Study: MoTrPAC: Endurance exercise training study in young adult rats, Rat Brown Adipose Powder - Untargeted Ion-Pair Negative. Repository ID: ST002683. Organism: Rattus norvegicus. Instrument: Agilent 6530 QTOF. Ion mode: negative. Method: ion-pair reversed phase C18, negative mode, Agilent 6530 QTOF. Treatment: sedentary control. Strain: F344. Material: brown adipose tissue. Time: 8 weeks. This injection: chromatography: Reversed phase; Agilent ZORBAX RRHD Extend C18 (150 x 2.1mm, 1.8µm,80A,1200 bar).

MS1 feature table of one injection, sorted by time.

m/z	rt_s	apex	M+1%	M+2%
99.009	87	6.3e3	-	-
331.119	87	4.8e3	-	-
214.182	87	4.7e3	-	-
406.150	87	4.7e3	43	-
142.999	87	4.6e3	-	-
388.177	87	4.1e3	-	-
418.135	87	3.5e3	38	-
111.010	87	3.4e3	-	-
355.061	87	2.9e3	-	-
611.146	87	2.7e3	-	-
669.143	87	2.6e3	-	-
274.061	88	8.3e3	-	-
198.075	88	7.5e3	-	-
296.135	88	5.3e3	-	-
349.092	88	4.9e3	-	-
412.118	88	2.9e3	-	-
130.945	88	2.6e3	-	-
260.151	88	2.6e3	-	-
488.153	88	2.5e3	-	-
431.095	88	2.4e3	-	-
343.162	88	2.4e3	-	-
356.066	89	3.6e3	-	-
292.034	89	3.5e3	-	-
413.123	89	2.9e3	43	-
361.076	90	2.6e3	-	-
374.037	91	2.6e3	-	-
129.020	92	4.0e3	-	-
201.026	92	2.8e3	-	-
810.161	94	2.3e3	-	-
314.028	95	4.3e3	-	-
627.096	95	3.7e3	-	-
320.075	95	2.5e3	-	-
486.079	96	3.5e3	-	-
768.115	97	2.6e3	-	-
303.013	98	1.0e4	21	-
444.032	98	6.4e3	-	-
222.015	98	4.3e3	-	-
318.985	98	3.6e3	-	-
466.013	98	3.0e3	31	-
460.002	98	2.7e3	-	-
337.956	98	2.7e3	-	-
298.000	99	2.8e3	-	-
255.952	99	2.6e3	-	-
615.087	99	2.5e3	-	-
383.098	100	4.4e3	-	-
474.139	100	3.4e3	-	-
352.021	100	3.2e3	-	-
287.008	100	3.0e3	-	-
286.981	100	2.7e3	-	-
378.999	100	2.4e3	-	-
319.984	101	5.3e3	-	-
367.100	101	2.5e3	-	-
401.987	102	2.7e3	-	-
308.966	102	2.4e3	-	-
243.062	104	4.9e3	-	-
245.030	104	3.9e3	-	-
269.010	104	3.2e3	-	-
211.001	105	6.3e3	-	-
193.023	105	4.3e3	-	-
258.016	105	2.7e3	-	-
282.053	106	7.2e3	-	-
311.045	106	4.4e3	-	-
358.037	106	2.5e3	-	-
440.042	106	2.5e3	-	-
401.080	108	4.1e3	-	-
233.022	108	3.8e3	-	-
408.006	108	2.9e3	-	-
179.056	108	2.4e3	-	-
328.107	109	9.8e3	21	-
395.062	109	8.9e3	-	-
295.040	109	7.2e3	-	-
406.009	109	5.9e3	-	-
413.035	109	5.1e3	-	-
326.002	109	4.0e3	-	-
484.091	109	3.9e3	-	-
566.094	109	3.9e3	-	-
481.994	109	3.6e3	-	-
263.985	109	3.5e3	-	-
476.058	109	3.2e3	-	-
659.043	109	2.9e3	-	-
584.066	109	2.4e3	-	-
388.036	110	1.4e4	19	-
477.065	110	7.0e3	29	26
324.006	110	5.6e3	-	-
488.012	110	5.3e3	31	64
495.038	110	5.1e3	44	59
577.041	110	4.2e3	-	-
483.083	110	3.2e3	-	-
226.083	111	1.3e4	-	-
470.039	111	7.0e3	25	-
394.053	111	4.9e3	-	-
559.068	111	4.2e3	-	-
415.035	111	4.1e3	-	-
563.997	111	3.2e3	-	-
464.020	111	3.0e3	-	-
570.014	111	2.9e3	-	-
646.002	111	2.7e3	-	-
652.017	111	2.5e3	-	-
571.020	111	2.5e3	-	-
312.049	112	4.1e3	-	-
552.041	112	3.5e3	-	-
565.996	112	2.4e3	-	-
286.104	113	3.8e3	-	-
546.024	113	2.8e3	-	-
206.010	114	5.7e3	-	-
340.995	114	2.3e3	-	-
374.993	115	8.5e3	-	-
392.966	115	5.8e3	-	-
478.989	115	3.5e3	-	-
576.944	115	3.1e3	-	-
61.989	115	3.0e3	-	-
640.973	115	2.8e3	-	-
474.968	116	8.3e3	-	-
516.952	116	3.4e3	38	54
504.997	116	2.6e3	-	-
498.978	117	3.8e3	-	-
720.975	117	2.7e3	-	-
394.961	117	2.5e3	-	-
532.928	117	2.4e3	-	-
235.978	117	2.3e3	-	-
143.991	119	4.0e3	-	-
334.974	119	3.9e3	-	-
201.025	119	3.6e3	-	-
422.998	119	3.0e3	-	-
281.996	119	2.6e3	-	-
632.958	119	2.6e3	-	-
463.013	120	1.0e4	-	-
456.998	120	6.7e3	-	-
236.972	120	6.6e3	-	-
482.984	120	4.1e3	-	-
220.008	120	3.5e3	-	-
492.953	120	3.4e3	-	-
510.936	120	3.2e3	-	-
654.957	120	3.0e3	-	-
658.947	120	2.4e3	51	-
296.901	120	2.4e3	-	-
381.010	121	1.2e4	17	-
556.971	121	7.4e3	-	-
480.985	121	7.2e3	-	-
315.003	121	4.4e3	-	-
558.969	121	4.1e3	54	-
232.999	121	4.1e3	-	-
498.981	121	3.7e3	-	-
562.987	121	3.3e3	-	-
398.982	122	8.7e3	19	39
621.001	122	4.3e3	-	-
545.015	122	4.1e3	-	-
496.973	122	3.7e3	-	-
252.968	122	3.7e3	-	-
572.964	122	3.4e3	-	-
656.957	122	2.9e3	-	-
592.941	122	2.9e3	61	-
554.992	122	2.4e3	-	-
590.941	122	2.4e3	-	-
299.007	123	1.4e4	-	-
375.022	123	8.3e3	-	-
250.972	123	7.8e3	-	-
539.000	123	5.5e3	-	-
293.050	123	5.3e3	-	-
638.974	123	4.6e3	-	-
574.956	123	4.4e3	-	-
305.023	123	4.0e3	-	-
476.965	123	3.5e3	-	-
434.952	123	3.2e3	-	-
714.958	123	2.8e3	-	-
223.020	123	2.6e3	-	-
614.928	123	2.6e3	-	-
369.038	123	2.4e3	-	-
283.029	123	2.3e3	-	-
414.977	124	6.7e3	17	76
316.979	124	6.6e3	-	-
479.004	124	5.4e3	-	-
387.027	124	3.7e3	-	-
516.957	124	3.2e3	-	-
408.963	124	3.1e3	-	-
282.027	124	3.0e3	-	-
508.940	124	2.8e3	-	-
560.999	124	2.7e3	-	-
523.020	124	2.6e3	-	-
397.005	125	1.1e4	-	-
332.975	125	6.8e3	-	-
321.019	125	5.2e3	-	-
293.020	125	5.0e3	-	-
490.967	125	4.8e3	39	79
334.971	125	3.4e3	-	-
146.966	125	3.1e3	-	-
318.977	125	2.8e3	-	-
703.004	125	2.5e3	-	-
274.948	125	2.4e3	-	-
674.938	126	2.6e3	-	-
420.057	128	4.0e3	-	-
309.046	128	2.7e3	-	-
262.069	129	5.5e3	-	-
442.037	129	2.4e3	-	-
338.056	130	7.7e3	14	-
409.129	131	7.9e3	29	-
427.102	131	4.9e3	-	-
491.133	131	4.6e3	-	-
356.029	131	3.2e3	-	-
327.062	131	2.5e3	-	-
310.150	132	6.0e3	-	-
415.147	132	5.1e3	-	-
250.951	132	5.1e3	27	-
533.167	132	2.7e3	-	-
598.135	132	2.7e3	-	-
548.153	132	2.6e3	-	-
383.123	133	1.3e4	25	-
436.242	133	8.7e3	-	-
354.082	133	8.4e3	22	-
530.189	133	7.0e3	32	-
289.184	133	6.9e3	-	-
498.175	133	6.3e3	26	50
562.205	133	5.7e3	34	-
633.279	133	5.1e3	44	-
639.298	133	5.0e3	-	-
519.115	133	4.1e3	-	-
589.319	133	3.9e3	-	-
536.205	133	3.5e3	38	-
601.272	133	3.4e3	-	-
651.250	133	3.3e3	-	-
672.192	133	3.0e3	-	-
586.182	133	2.6e3	-	-
342.172	133	2.6e3	-	-
622.212	133	2.5e3	-	-
304.102	134	1.2e4	17	-
480.202	134	1.0e4	27	-
486.221	134	9.8e3	24	-
430.223	134	8.9e3	-	-
469.136	134	5.6e3	35	48
448.195	134	5.4e3	24	-
189.097	134	5.2e3	-	-
580.169	134	4.1e3	49	39
339.164	134	3.9e3	-	-
683.264	134	3.7e3	50	-
507.161	134	3.4e3	-	-
405.105	134	3.2e3	-	-
429.099	134	2.9e3	-	-
689.282	134	2.8e3	-	-
392.151	134	2.7e3	-	-
701.231	134	2.5e3	-	-
492.241	134	2.3e3	-	-
457.180	135	5.4e3	-	-
451.163	135	5.2e3	-	-
501.145	135	4.3e3	-	-
551.138	135	3.7e3	-	-
108.021	135	3.4e3	-	-
475.153	135	3.4e3	-	-
520.154	135	2.9e3	-	-
361.140	135	2.7e3	-	-
570.137	135	2.5e3	-	-
303.050	136	2.7e3	-	-
298.021	136	2.4e3	-	-
386.106	137	3.1e3	-	-
467.045	137	2.9e3	-	-
290.944	137	2.3e3	-	-
326.988	138	3.9e3	-	-
462.092	138	3.0e3	-	-
398.061	139	4.8e3	-	-
380.089	139	3.5e3	-	-
463.013	139	2.6e3	-	-
456.998	139	2.5e3	-	-
480.064	139	2.3e3	-	-
395.096	140	3.9e3	-	-
236.003	140	3.7e3	-	-
605.159	140	3.7e3	-	-
534.085	140	3.4e3	-	-
424.140	140	3.3e3	-	-
628.045	140	2.4e3	-	-
523.156	141	7.5e3	23	-
529.175	141	4.0e3	-	-
770.188	141	2.5e3	-	-
505.086	141	2.3e3	-	-
594.229	142	8.1e3	31	-
600.251	142	4.5e3	-	-
371.188	142	4.0e3	-	-
246.028	142	4.0e3	-	-
694.206	142	3.6e3	-	-
517.139	142	3.2e3	-	-
547.148	142	2.5e3	-	-
423.082	143	6.7e3	-	-
612.202	143	6.5e3	38	-
741.191	143	4.8e3	35	47
524.264	143	3.8e3	-	-
303.043	143	3.3e3	-	-
759.260	143	3.0e3	49	54
430.160	143	2.9e3	-	-
533.201	143	2.8e3	-	-
435.239	143	2.6e3	-	-
577.218	143	2.6e3	-	-
747.210	143	2.5e3	-	-
303.943	143	2.5e3	-	-
518.245	144	1.4e4	-	-
530.199	144	1.4e4	27	48
377.123	144	1.2e4	23	45
442.261	144	1.2e4	16	-
742.395	144	1.0e4	30	-
310.150	144	1.0e4	16	-
665.303	144	8.8e3	39	-
454.216	144	8.7e3	-	-
136.107	144	8.3e3	-	-
277.084	144	8.1e3	-	-
683.276	144	7.7e3	33	45
417.066	144	7.5e3	31	-
595.337	144	7.2e3	24	-
671.322	144	6.9e3	30	-
907.426	144	5.5e3	39	42
270.005	144	5.4e3	-	-
452.212	144	5.3e3	-	-
889.453	144	5.1e3	38	-
748.328	144	4.8e3	-	-
299.138	144	4.4e3	-	-
747.306	144	4.3e3	-	-
895.472	144	4.3e3	-	-
836.353	144	3.9e3	52	56
397.142	144	3.9e3	-	-
590.113	144	3.9e3	54	-
599.272	144	3.8e3	-	-
689.295	144	3.8e3	45	-
451.202	144	3.8e3	-	-
179.056	144	3.6e3	-	-
702.291	144	3.5e3	-	-
730.357	144	3.4e3	-	-
487.089	144	3.3e3	-	-
576.282	144	3.3e3	-	-
288.180	144	3.2e3	-	-
465.145	144	3.1e3	-	-
913.444	144	3.1e3	-	-
390.050	144	3.1e3	-	-
606.281	144	3.1e3	-	-
317.101	144	3.0e3	-	-
901.404	144	3.0e3	-	-
528.198	144	3.0e3	-	-
538.218	144	2.9e3	-	-
218.110	144	2.8e3	-	-
567.190	144	2.8e3	-	-
830.332	144	2.7e3	-	-
564.178	144	2.7e3	-	-
812.361	144	2.7e3	-	-
381.139	144	2.6e3	-	-
609.197	144	2.6e3	-	-
752.345	144	2.5e3	-	-
681.273	144	2.4e3	-	-
736.377	145	1.1e4	36	-
607.292	145	1.1e4	33	52
459.125	145	1.0e4	27	-
754.348	145	9.6e3	39	43
306.051	145	9.1e3	-	-
558.163	145	7.5e3	-	-
561.171	145	7.4e3	39	50
549.215	145	6.9e3	-	-
760.368	145	6.6e3	35	47
215.065	145	6.2e3	-	-
536.220	145	5.6e3	-	-
435.038	145	5.1e3	42	-
605.287	145	4.9e3	-	-
110.025	145	4.6e3	-	-
818.379	145	4.5e3	29	-
456.212	145	4.3e3	-	-
748.414	145	4.2e3	-	-
383.143	145	4.1e3	33	39
414.246	145	3.8e3	-	-
824.397	145	3.8e3	-	-
594.133	145	3.8e3	-	-
606.183	145	3.8e3	-	-
445.192	145	3.8e3	-	-
375.013	145	3.7e3	-	-
659.285	145	3.5e3	-	-
527.198	145	3.4e3	-	-
534.213	145	3.2e3	-	-
677.256	145	3.1e3	-	-
758.360	145	3.0e3	62	-
723.221	145	3.0e3	-	-
432.029	145	2.9e3	-	-
380.127	145	2.7e3	-	-
1060.500	145	2.6e3	-	-
456.122	145	2.6e3	-	-
588.317	145	2.5e3	-	-
741.288	145	2.5e3	-	-
555.234	145	2.4e3	-	-
690.186	145	2.4e3	57	-
1042.530	145	2.3e3	-	-
441.257	145	2.3e3	-	-
379.171	145	2.3e3	-	-
132.923	146	1.0e4	-	-
114.934	146	7.1e3	-	-
541.129	146	6.8e3	-	-
588.114	146	5.6e3	-	-
570.142	146	5.4e3	41	-
714.247	146	4.7e3	36	67
576.160	146	4.3e3	37	-
696.274	146	4.2e3	-	-
543.128	146	3.5e3	-	-
614.200	146	3.4e3	64	-
618.223	146	3.0e3	-	-
537.109	146	2.6e3	-	-
753.331	146	2.6e3	-	-
867.319	146	2.5e3	-	-
677.341	146	2.4e3	-	-
410.081	146	2.3e3	-	-
447.172	147	1.0e4	-	-
